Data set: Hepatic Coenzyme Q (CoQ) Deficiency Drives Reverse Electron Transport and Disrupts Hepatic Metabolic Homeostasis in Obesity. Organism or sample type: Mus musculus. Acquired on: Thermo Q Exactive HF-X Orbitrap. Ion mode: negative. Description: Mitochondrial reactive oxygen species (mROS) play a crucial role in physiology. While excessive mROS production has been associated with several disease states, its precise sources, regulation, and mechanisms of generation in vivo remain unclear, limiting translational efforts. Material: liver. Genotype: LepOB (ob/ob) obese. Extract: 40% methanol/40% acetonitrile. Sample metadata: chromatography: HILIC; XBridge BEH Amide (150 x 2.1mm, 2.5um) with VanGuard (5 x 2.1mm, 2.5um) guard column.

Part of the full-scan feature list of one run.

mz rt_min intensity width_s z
235.020 5.54 3.0e4 14 -
188.972 5.54 2.7e4 16 -
577.037 5.54 2.0e4 14 -
73.018 5.54 1.8e4 14 -
191.020 5.56 1.6e5 19 -
129.019 5.56 1.5e5 22 -
153.017 5.56 1.4e5 14 -
221.067 5.56 1.3e5 9 -
337.045 5.56 8.7e4 13 -
500.657 5.56 8.1e4 5 -
103.040 5.56 8.0e4 84 -
75.009 5.56 7.8e4 20 -
229.003 5.56 6.9e4 13 -
97.030 5.56 5.9e4 13 -
227.794 5.56 5.2e4 14 -
129.056 5.56 4.7e4 41 -
410.987 5.56 4.2e4 34 -
133.014 5.56 3.4e4 10 -
217.061 5.56 3.3e4 47 -
253.057 5.56 2.7e4 13 -
281.070 5.56 2.3e4 14 -
247.014 5.56 2.2e4 13 -
273.886 5.56 2.2e4 28 -
107.035 5.56 1.9e4 12 -
129.889 5.56 1.6e4 8 -
165.041 5.58 1.4e5 9 -
315.093 5.58 9.1e4 9 -
145.051 5.58 7.4e4 22 -
311.110 5.58 6.2e4 5 -
111.009 5.58 3.7e4 17 -
148.991 5.58 3.7e4 14 -
495.034 5.58 3.3e4 16 -
159.066 5.58 3.2e4 23 -
441.030 5.58 2.6e4 13 -
411.123 5.58 2.6e4 4 -
283.029 5.58 2.2e4 37 -
166.984 5.58 2.0e4 27 -
216.887 5.58 1.8e4 36 -
187.061 5.58 1.8e4 6 -
118.966 5.58 1.8e4 14 -
